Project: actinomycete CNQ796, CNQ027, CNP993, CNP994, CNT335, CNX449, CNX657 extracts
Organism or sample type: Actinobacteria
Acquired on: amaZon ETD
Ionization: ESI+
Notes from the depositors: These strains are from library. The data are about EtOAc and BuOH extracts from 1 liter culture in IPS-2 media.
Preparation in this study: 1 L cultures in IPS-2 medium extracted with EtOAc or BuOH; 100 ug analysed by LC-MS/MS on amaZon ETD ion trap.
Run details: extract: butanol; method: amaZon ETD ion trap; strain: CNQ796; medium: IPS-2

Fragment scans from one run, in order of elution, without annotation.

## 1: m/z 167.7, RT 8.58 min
120.5	15
121.4	17
123.5	57
126.4	100
127.4	7
129.9	7
133.5	8
134.1	9
135.6	5
137.0	31
139.4	20
139.9	16
140.3	5
141.5	7
144.2	21
147.1	7
149.2	51
150.1	11
150.4	6
151.3	11
152.6	6
158.4	23

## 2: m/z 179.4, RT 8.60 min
126.8	8
137.4	100
137.7	20
138.4	10
140.1	11
158.3	5
160.2	16
160.4	11
161.3	18
162.3	6
163.3	11
167.9	4
179.3	5

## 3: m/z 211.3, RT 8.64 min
110.5	8
116.5	14
117.5	15
123.0	9
124.5	11
141.6	10
164.4	9
167.3	44
168.2	7
169.1	13
171.2	11
173.2	99
173.5	9
174.1	5
177.3	8
179.3	19
180.3	15
182.1	20
183.3	21
187.2	5
192.2	65
193.1	100
193.6	9
194.2	31
195.3	38
196.4	10
201.1	14
201.8	13

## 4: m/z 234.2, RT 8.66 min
103.5	5
104.7	7
130.5	7
163.2	7
170.3	14
188.2	24
188.5	12
189.2	6
189.5	4
190.3	11
192.1	4
193.3	13
196.1	4
197.2	15
198.3	49
198.6	6
207.2	17
210.0	8
212.2	5
215.3	6
216.1	100
216.5	24
217.2	20
218.1	10
222.5	12

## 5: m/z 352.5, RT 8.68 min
316.2	5
329.4	100
329.6	12
330.3	24
331.3	6
333.2	6
335.1	9
336.1	6

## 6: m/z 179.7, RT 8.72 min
110.5	5
120.5	7
133.5	8
136.4	4
137.4	100
137.7	27
138.4	8
160.2	5
161.4	21
161.6	5
162.3	20
163.3	5
168.1	6

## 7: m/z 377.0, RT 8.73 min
195.5	17
213.2	25
216.2	21
248.4	32
249.1	25
263.3	17
284.9	30
293.3	19
296.2	18
298.9	27
300.3	20
306.1	22
322.0	24
329.1	35
332.0	57
333.0	31
335.2	25
340.1	39
341.1	27
342.1	21
348.1	18
357.3	58
358.1	59
359.4	100
360.1	85
361.0	22
361.4	30
363.2	18

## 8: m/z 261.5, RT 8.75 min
132.5	11
136.3	16
145.3	11
147.5	13
163.3	10
163.9	18
172.3	19
189.1	14
191.2	18
191.6	11
199.0	27
215.9	13
216.3	17
217.2	36
218.2	25
221.3	12
225.2	18
231.3	11
233.2	68
234.4	10
238.1	16
240.0	11
242.1	55
242.3	16
243.2	58
244.2	50
245.2	100
252.3	12

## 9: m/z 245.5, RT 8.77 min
120.4	45
129.4	25
147.4	24
155.3	27
156.3	26
172.2	37
175.0	33
181.2	38
198.5	32
198.7	24
199.4	43
202.3	25
204.1	58
205.2	31
206.2	25
208.0	33
209.4	36
214.2	34
215.1	38
217.3	59
226.3	75
227.0	92
227.2	32
228.2	52
229.1	100
229.4	31
237.1	49
245.2	29

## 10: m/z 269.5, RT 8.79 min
117.9	18
127.1	17
136.4	18
137.5	21
155.4	23
163.5	15
168.5	16
169.4	26
187.3	18
190.3	45
207.2	18
211.3	30
227.1	52
232.1	18
233.1	79
234.1	17
235.1	42
241.0	16
244.3	22
247.9	35
249.8	22
250.3	24
251.2	84
251.6	22
252.3	47
252.6	18
253.2	100
254.2	23

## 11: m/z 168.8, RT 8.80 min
109.5	10
110.0	11
121.6	16
121.9	5
122.4	11
123.4	62
123.8	49
126.4	67
127.3	19
133.4	32
141.1	5
143.0	6
144.3	49
146.4	20
147.3	13
149.3	24
149.5	30
150.4	42
151.3	100
152.1	10
153.4	15
154.0	12
156.1	8

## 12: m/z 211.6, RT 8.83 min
135.4	33
138.4	17
141.8	26
154.1	34
155.4	31
168.4	58
169.9	9
171.2	37
173.1	48
173.4	22
174.2	38
178.1	10
179.2	54
179.5	21
181.1	10
181.5	17
182.1	56
183.3	66
184.4	17
186.6	18
189.1	8
192.3	77
193.3	100
193.5	21
194.3	55
195.2	32

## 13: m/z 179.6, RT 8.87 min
120.3	6
121.5	6
123.6	8
136.3	9
137.4	100
137.9	5
138.4	21
138.9	6
154.3	7
160.2	6
161.4	12
162.3	8
163.3	6
169.1	8
179.5	5

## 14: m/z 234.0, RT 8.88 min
103.0	5
103.8	7
105.4	4
158.5	4
172.3	6
173.1	5
182.1	4
186.2	5
187.2	11
188.2	24
189.2	17
192.0	11
193.2	5
198.2	37
205.0	6
210.1	7
214.2	12
215.3	23
216.2	100
216.4	17
217.1	22
226.9	7

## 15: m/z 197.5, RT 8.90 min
114.4	20
126.5	8
129.3	10
135.3	8
140.4	32
141.4	9
146.9	33
153.1	34
155.4	15
156.1	5
157.1	15
158.3	17
159.2	32
163.5	15
166.1	9
167.3	7
169.3	100
174.2	8
175.4	15
177.3	53
178.2	66
179.2	70
179.7	24
180.2	64
181.1	41
182.2	16

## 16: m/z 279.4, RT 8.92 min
137.4	19
149.3	29
165.3	33
166.3	31
167.2	31
173.4	25
182.5	29
190.3	34
191.1	55
192.4	41
193.2	28
205.0	25
205.3	20
232.2	27
233.2	48
234.3	69
235.1	66
237.1	39
238.2	22
239.2	21
242.1	21
243.0	26
251.2	19
257.1	26
260.1	100
261.2	51
262.1	51
263.0	26

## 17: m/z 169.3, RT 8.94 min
109.5	7
123.4	100
123.7	25
124.4	20
127.4	11
129.6	6
130.6	7
133.4	17
143.3	8
149.5	6
150.3	11
151.3	41
151.6	16
152.4	8
153.4	13
158.5	5

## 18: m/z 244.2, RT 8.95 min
110.3	9
120.6	8
145.1	13
146.3	8
156.3	12
156.8	11
170.5	8
174.4	10
182.1	13
183.2	10
194.3	8
197.3	19
199.3	22
201.2	9
205.1	7
216.3	14
217.0	10
217.4	15
220.1	10
221.8	13
222.9	13
225.3	100
225.5	33
226.2	62
227.2	31
228.2	19
232.0	10
237.5	11

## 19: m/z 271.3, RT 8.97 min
126.3	10
129.3	8
143.5	9
157.4	8
183.1	9
190.0	14
190.3	10
197.2	13
201.2	11
202.4	13
204.1	9
211.3	26
213.0	9
227.0	15
228.2	9
229.1	28
232.1	20
235.2	45
237.1	11
242.3	16
248.2	13
249.3	12
252.1	82
252.5	8
253.2	100
253.5	14
254.2	14
255.2	34

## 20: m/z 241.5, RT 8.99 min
117.5	9
139.4	4
151.5	5
165.3	4
167.6	10
182.3	5
184.3	5
185.3	10
197.3	18
199.2	11
203.2	6
205.1	15
207.2	15
213.4	10
214.4	7
215.3	5
222.2	20
223.2	19
223.4	12
224.3	35
225.2	100
226.2	8

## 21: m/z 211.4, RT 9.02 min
111.4	22
122.9	14
164.3	15
165.3	24
166.5	21
167.4	18
168.2	17
169.1	28
171.1	20
173.2	57
175.3	37
176.2	13
177.4	18
179.2	74
180.3	32
182.1	49
183.4	53
184.2	14
191.3	30
192.2	100
193.3	92
194.3	51
194.7	17
195.3	64
196.1	6
198.1	7
204.4	14

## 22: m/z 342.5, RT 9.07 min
185.5	14
227.2	49
254.1	17
255.2	33
257.2	16
259.0	13
261.1	100
262.1	14
263.0	15
279.2	16
280.0	21
287.3	10
292.2	11
297.2	20
305.0	30
307.2	70
308.0	14
311.6	10
312.3	11
319.8	24
323.1	28
324.2	24
325.3	18
326.2	35
327.2	13
331.2	17
333.6	44
339.6	15

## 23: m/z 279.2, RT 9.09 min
103.6	38
130.9	28
149.2	91
166.3	77
167.1	27
190.2	43
199.2	29
204.2	31
206.2	26
216.2	43
217.1	31
221.3	37
226.6	38
233.1	57
234.2	100
237.0	47
238.0	33
242.0	75
242.9	37
253.4	28
257.0	26
258.1	38
259.0	29
260.0	45
261.1	100
262.2	44
263.1	45
279.4	30

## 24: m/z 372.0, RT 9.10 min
107.4	11
174.5	13
255.4	28
256.4	11
272.4	18
282.8	23
283.2	27
310.9	10
323.1	13
327.3	21
327.9	12
332.3	13
334.2	11
335.8	19
336.3	10
340.1	14
348.4	31
352.1	21
353.2	30
353.4	16
354.2	31
355.1	100
355.3	10
356.2	35
357.2	10
361.6	22
363.0	12
364.3	23

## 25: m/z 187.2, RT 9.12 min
103.3	6
116.5	10
125.4	9
127.5	100
128.5	22
129.4	6
136.3	8
145.2	12
146.3	6
151.4	14
156.2	7
157.2	8
158.4	22
163.3	6
164.2	24
168.2	16
169.3	59
170.3	22
171.3	25

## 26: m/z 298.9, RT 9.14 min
133.2	28
136.4	15
137.4	13
164.3	13
204.2	25
209.1	43
211.1	12
217.2	100
227.2	13
235.3	11
240.4	13
251.2	10
252.1	23
253.1	20
256.9	22
259.0	27
261.2	13
263.2	20
264.2	15
266.6	22
272.0	10
275.0	20
279.3	43
280.2	35
281.1	52
282.1	37
283.1	13
299.1	33

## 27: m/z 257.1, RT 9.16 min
145.6	24
163.3	14
169.3	17
173.3	14
185.3	13
190.4	12
195.3	14
197.2	35
201.3	24
212.2	15
213.0	14
214.0	18
217.0	16
218.4	16
219.2	21
220.1	19
221.5	14
225.2	18
232.3	13
234.3	15
237.1	20
238.2	67
239.2	100
240.2	19
240.5	17
241.1	42
241.5	16
248.0	15

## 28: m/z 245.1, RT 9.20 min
114.6	16
129.9	42
130.4	16
156.0	22
156.5	44
173.4	24
181.4	32
188.2	26
197.8	42
198.2	38
199.2	53
199.5	36
202.1	17
203.2	20
204.1	31
212.8	74
216.1	33
217.1	53
221.0	19
221.8	19
225.3	27
226.2	98
227.1	100
228.2	31
229.0	51
231.0	48
232.1	24
245.1	22

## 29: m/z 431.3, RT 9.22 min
217.2	19
255.2	16
257.5	14
271.3	14
284.2	17
312.2	14
319.0	13
321.0	46
332.2	13
342.1	15
342.9	32
358.1	17
385.1	13
393.2	18
395.4	75
396.3	17
397.0	23
402.2	15
404.1	18
405.4	54
411.4	48
412.3	98
413.4	100
413.7	26
414.4	42
415.2	24
421.6	23
422.4	32

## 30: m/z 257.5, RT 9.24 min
127.3	23
140.1	20
151.6	21
153.2	24
159.3	36
166.3	17
167.2	44
173.4	18
185.1	20
208.4	19
209.0	17
211.3	74
212.1	33
213.3	38
215.2	29
215.9	25
217.3	32
220.1	31
221.1	28
222.1	18
224.2	63
228.6	37
229.1	30
238.1	61
239.3	100
240.3	99
241.1	21
248.2	20

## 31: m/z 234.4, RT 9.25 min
104.6	8
130.3	6
170.2	6
179.4	6
188.3	17
189.2	7
190.3	15
190.8	4
192.2	5
193.2	5
198.2	24
198.4	5
206.3	6
215.1	10
216.2	100
216.4	14
217.1	15
218.2	14
220.8	14
224.8	10
226.5	10

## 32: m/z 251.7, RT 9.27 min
112.6	31
120.4	16
154.9	22
169.4	19
175.5	29
177.3	33
183.1	19
190.2	51
193.4	20
200.3	27
204.2	17
206.1	21
207.2	28
210.0	28
210.6	36
217.4	32
223.1	36
224.1	14
225.3	21
227.1	41
227.4	16
228.0	24
232.1	65
233.2	100
234.2	58
235.2	59
242.1	27
245.5	42

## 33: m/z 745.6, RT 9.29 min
255.0	34
280.1	36
338.9	61
420.0	31
431.2	29
498.9	30
500.1	30
504.2	32
505.1	47
509.2	33
511.6	33
577.3	50
578.5	33
579.4	39
592.0	31
593.3	37
661.5	100
663.5	40
677.5	85
678.5	70
679.5	33
707.8	93
708.9	36
709.8	41
710.2	39
711.8	31
726.5	38
729.8	37

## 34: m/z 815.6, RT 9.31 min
267.2	8
299.0	15
305.4	9
345.0	8
345.9	6
347.1	7
355.1	100
356.0	15
429.3	8
503.3	14
554.5	12
628.6	5
649.1	12
663.8	6
689.8	8
720.3	9
737.0	6
744.8	6
759.1	6
760.1	5
764.9	8
765.3	13
777.9	11
778.9	14
779.5	10
780.4	11
793.1	14
793.8	10

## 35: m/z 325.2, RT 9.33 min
163.3	24
191.3	21
194.4	14
203.3	21
211.4	13
232.9	19
237.2	21
244.1	12
262.4	18
278.0	14
279.1	17
280.1	30
282.9	16
285.4	22
286.4	14
287.9	18
288.3	11
289.1	22
301.2	35
306.2	28
306.4	18
307.2	100
307.4	27
308.1	49
308.3	14
309.2	30
315.1	14
316.1	19

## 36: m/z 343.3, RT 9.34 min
116.4	33
199.3	64
211.3	40
213.2	90
227.2	96
229.3	70
231.4	29
252.2	31
255.0	41
257.2	54
261.2	40
278.2	37
288.8	30
296.2	38
297.0	62
298.2	55
301.2	36
304.7	49
306.0	100
306.3	34
307.1	87
308.1	39
314.9	45
325.1	88
325.5	36
326.2	66
327.1	78
331.4	41

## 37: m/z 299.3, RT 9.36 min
136.4	41
185.5	24
189.2	22
211.2	71
213.0	19
217.2	43
225.1	26
227.0	50
228.1	23
238.3	22
243.1	27
256.0	17
257.0	28
257.4	20
260.1	39
262.1	29
263.3	65
264.2	40
270.4	35
275.0	36
276.9	56
280.2	48
281.2	100
281.7	18
282.1	25
282.5	41
283.1	53
295.5	20

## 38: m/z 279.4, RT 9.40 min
120.4	22
131.6	11
166.3	52
166.6	12
205.2	10
205.7	18
206.2	13
211.3	10
213.1	22
216.2	12
233.3	26
234.2	50
235.1	55
238.4	20
242.2	11
243.2	10
248.0	12
249.0	10
251.1	26
255.0	17
255.6	10
257.6	10
261.1	100
262.0	33
263.0	31
269.2	11
272.1	13
277.8	18

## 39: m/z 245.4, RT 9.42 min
102.5	18
130.4	14
133.6	16
139.8	13
156.3	32
169.4	10
181.2	34
184.3	17
185.5	12
186.1	12
199.4	31
199.5	19
201.2	33
203.2	39
205.1	23
206.2	28
206.8	26
209.2	17
215.0	19
216.2	13
217.3	22
226.2	100
227.1	35
228.2	47
228.7	23
229.3	42
230.1	81
235.3	21

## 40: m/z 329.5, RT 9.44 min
136.4	18
153.2	15
171.4	41
175.4	26
185.3	20
199.4	28
213.3	25
234.1	19
253.1	22
253.8	14
254.3	21
255.6	21
260.3	23
264.8	33
271.2	18
283.2	29
285.3	19
287.8	16
288.8	15
293.1	42
300.0	15
305.0	22
306.9	14
310.1	85
311.2	35
312.2	21
313.4	100
319.4	18

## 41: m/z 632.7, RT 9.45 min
445.9	41
446.4	26
451.1	25
478.1	31
503.0	33
503.9	29
510.5	36
513.3	27
519.1	47
530.6	60
542.1	31
545.0	26
550.3	27
555.3	37
558.9	27
561.8	35
562.4	36
579.4	36
587.9	31
595.9	100
596.9	59
613.2	27
613.8	38
614.2	38
615.5	76
616.2	29
618.9	34
619.6	30

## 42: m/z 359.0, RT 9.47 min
225.2	26
228.4	36
229.2	43
267.0	25
269.0	44
276.3	74
283.2	31
285.1	36
286.0	48
293.0	50
299.1	36
300.6	24
312.1	35
313.0	34
315.1	30
318.2	28
328.1	29
331.0	35
332.5	47
337.4	28
339.2	76
339.6	36
340.1	100
341.1	93
341.4	36
342.1	96
349.4	48
350.6	35

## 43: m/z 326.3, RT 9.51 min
131.4	11
161.3	15
177.4	22
237.0	15
239.1	11
248.0	24
251.0	12
264.0	11
265.9	12
267.0	25
269.2	20
273.1	19
281.0	23
282.0	11
283.5	20
287.0	29
289.0	11
295.1	21
297.0	11
299.3	21
302.9	17
307.2	100
307.4	26
308.2	49
309.2	38
310.2	25
310.6	11
317.1	17

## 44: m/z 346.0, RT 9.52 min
165.1	14
189.3	31
201.2	13
211.3	17
213.3	73
215.2	15
227.1	13
254.9	21
284.0	17
287.2	26
290.1	15
299.0	20
300.0	19
301.1	31
305.0	22
307.1	48
309.0	42
309.3	14
311.1	35
316.2	25
326.4	20
326.5	16
327.2	88
327.5	39
328.2	100
329.5	23
335.5	17
338.9	22

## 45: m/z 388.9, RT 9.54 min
214.0	24
233.2	26
247.2	54
250.9	22
297.0	31
300.2	26
306.5	26
314.0	20
317.1	27
319.1	23
326.8	21
340.3	33
343.2	33
346.0	23
346.9	35
351.3	27
353.0	25
354.1	23
356.0	27
357.1	28
359.3	45
365.3	41
369.3	46
370.2	100
371.2	74
372.0	34
372.3	22
381.3	45

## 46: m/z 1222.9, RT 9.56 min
574.9	2
715.9	2
858.1	2
878.1	12
1040.1	34
1040.3	3
1223.0	100
1223.2	28

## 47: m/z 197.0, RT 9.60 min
125.4	8
135.6	18
136.3	10
137.6	18
138.5	29
149.6	10
151.5	21
152.0	6
155.3	28
157.0	6
159.1	42
161.2	10
167.1	23
169.3	25
169.7	14
175.3	11
178.3	100
179.3	47
180.2	31
181.1	14
182.1	9
187.3	12
192.8	12
197.3	8

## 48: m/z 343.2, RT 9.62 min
116.5	15
185.4	27
187.3	18
189.3	22
199.4	49
213.3	22
227.3	67
228.4	24
229.3	29
255.2	46
261.2	34
279.1	35
284.0	16
285.3	25
297.2	14
298.2	24
299.1	19
307.3	16
308.1	21
314.2	37
319.0	19
323.1	18
324.1	48
325.1	100
326.1	57
327.1	35
335.1	23
335.6	20

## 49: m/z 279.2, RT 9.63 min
120.5	100
166.4	86
166.6	24
179.1	21
180.2	19
182.4	13
189.6	19
191.1	28
193.2	21
204.0	32
219.1	38
233.4	39
234.2	39
237.0	35
243.1	14
245.1	20
251.2	35
255.0	24
257.2	23
258.0	16
260.1	35
261.3	25
261.9	46
263.1	78
264.2	30
264.6	53
269.8	18
271.8	13

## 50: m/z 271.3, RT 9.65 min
116.4	15
128.6	15
132.3	22
136.4	12
161.3	19
169.3	12
179.4	14
184.3	19
189.0	14
198.9	18
209.3	11
211.2	35
219.3	25
225.2	19
226.2	23
227.3	13
229.1	16
233.3	12
236.2	15
238.4	11
242.3	15
243.9	15
245.1	14
253.3	100
253.5	13
254.1	25
255.1	44
262.1	26

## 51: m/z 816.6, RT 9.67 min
268.7	9
269.9	8
285.1	9
299.1	8
355.0	100
355.3	6
356.1	20
356.3	7
358.9	9
429.1	18
485.8	6
503.1	19
505.0	11
574.6	6
604.3	11
606.3	5
614.1	6
691.3	10
754.9	7
764.8	6
775.4	21
776.4	10
778.7	7
779.8	12
780.9	10
782.0	9
796.1	7
798.3	5
